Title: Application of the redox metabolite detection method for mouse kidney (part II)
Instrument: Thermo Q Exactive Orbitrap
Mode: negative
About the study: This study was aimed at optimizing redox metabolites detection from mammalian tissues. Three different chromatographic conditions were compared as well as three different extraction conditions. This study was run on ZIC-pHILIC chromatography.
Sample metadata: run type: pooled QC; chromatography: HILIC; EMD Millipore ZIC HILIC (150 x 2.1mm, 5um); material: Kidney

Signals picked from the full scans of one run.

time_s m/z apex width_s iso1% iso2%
535 366.039 1.0e5 4 - -
535 259.007 9.8e4 4 - -
535 250.153 9.1e4 4 - -
536 339.057 4.4e5 12 - -
536 245.114 4.2e5 9 - -
536 272.089 3.9e5 22 - -
536 130.051 3.5e5 10 - -
536 102.020 3.4e5 13 - -
536 253.002 3.0e5 12 - -
536 237.124 1.8e5 4 - -
536 316.117 1.8e5 13 - -
536 239.059 1.4e5 4 - -
537 430.112 2.4e5 13 - -
538 189.004 4.8e5 18 - -
538 374.042 3.9e5 21 - -
538 369.057 3.5e5 7 - -
538 431.120 2.1e5 13 - -
538 157.087 2.1e5 28 - -
538 318.076 1.9e5 9 - -
538 386.122 1.9e5 6 - -
538 447.139 1.7e5 4 - -
538 442.125 1.4e5 6 - -
538 404.113 1.2e5 13 - -
539 351.075 6.0e4 7 - -
539 318.112 5.6e4 7 - -
539 241.072 4.4e5 13 - -
539 161.046 4.0e5 31 - -
539 436.159 2.6e5 13 - -
539 235.170 2.3e5 6 - -
539 304.061 2.2e5 6 - -
539 383.105 2.0e5 4 - -
539 346.034 1.7e5 15 - -
539 250.144 1.7e5 4 - -
540 351.034 8.8e4 22 - -
540 346.077 7.6e4 7 - -
540 389.013 5.4e4 23 - -
540 328.116 4.6e5 8 - -
540 78.959 3.6e5 16 - -
540 368.038 2.6e5 17 - -
540 237.124 2.4e5 4 - -
540 386.066 2.3e5 13 - -
540 689.234 2.1e5 10 13 -
540 253.217 2.0e5 4 - -
540 286.919 1.8e5 4 - -
540 333.076 1.7e5 4 - -
540 304.070 1.5e5 4 - -
542 351.039 6.5e4 7 - -
542 228.081 4.3e5 13 - -
542 558.147 4.1e5 8 - -
542 131.035 3.0e5 26 - -
542 302.136 2.5e5 7 - -
542 230.019 2.5e5 6 - -
542 300.085 2.3e5 9 - -
542 437.020 1.9e5 4 - -
542 353.096 1.9e5 4 - -
543 506.124 3.0e5 6 - -
543 302.101 2.7e5 4 - -
543 231.098 1.5e5 4 - -
544 538.082 5.6e4 15 - -
544 521.079 5.0e4 16 - -
545 693.122 4.5e5 4 11 -
545 544.069 4.5e5 4 - -
545 126.012 4.5e5 17 - -
545 434.132 3.4e5 12 - -
545 393.048 3.4e5 12 - -
545 253.002 2.9e5 25 - -
545 604.162 2.5e5 4 - -
545 349.041 2.3e5 7 - -
545 278.002 2.2e5 6 - -
545 513.199 2.1e5 3 - -
546 177.092 4.4e5 6 - -
546 321.014 2.3e5 4 - -
546 493.052 2.2e5 9 - -
546 682.160 1.9e5 7 - -
546 303.039 1.7e5 4 - -
548 134.047 3.8e5 6 - -
548 351.079 2.2e5 7 - -
548 245.114 1.6e5 4 - -
548 286.978 1.6e5 3 - -
548 299.031 1.5e5 4 - -
549 161.046 3.7e5 19 - -
549 499.051 3.5e5 10 - -
549 228.081 3.4e5 4 - -
549 151.040 3.3e5 696 - -
549 251.018 3.1e5 7 - -
549 235.170 3.0e5 5 - -
549 402.166 1.9e5 4 - -
549 324.018 1.6e5 4 - -
549 256.236 1.6e5 7 - -
549 596.086 1.6e5 6 - -
549 265.020 1.5e5 4 - -
549 457.091 1.4e5 4 - -
549 373.027 1.3e5 4 - -
551 125.007 5.3e5 12 - -
551 278.998 4.9e5 22 - -
551 361.048 4.0e5 13 - -
551 112.988 4.0e5 6 - -
551 469.018 1.8e5 4 - -
551 323.025 1.6e5 6 - -
551 316.035 1.5e5 17 - -
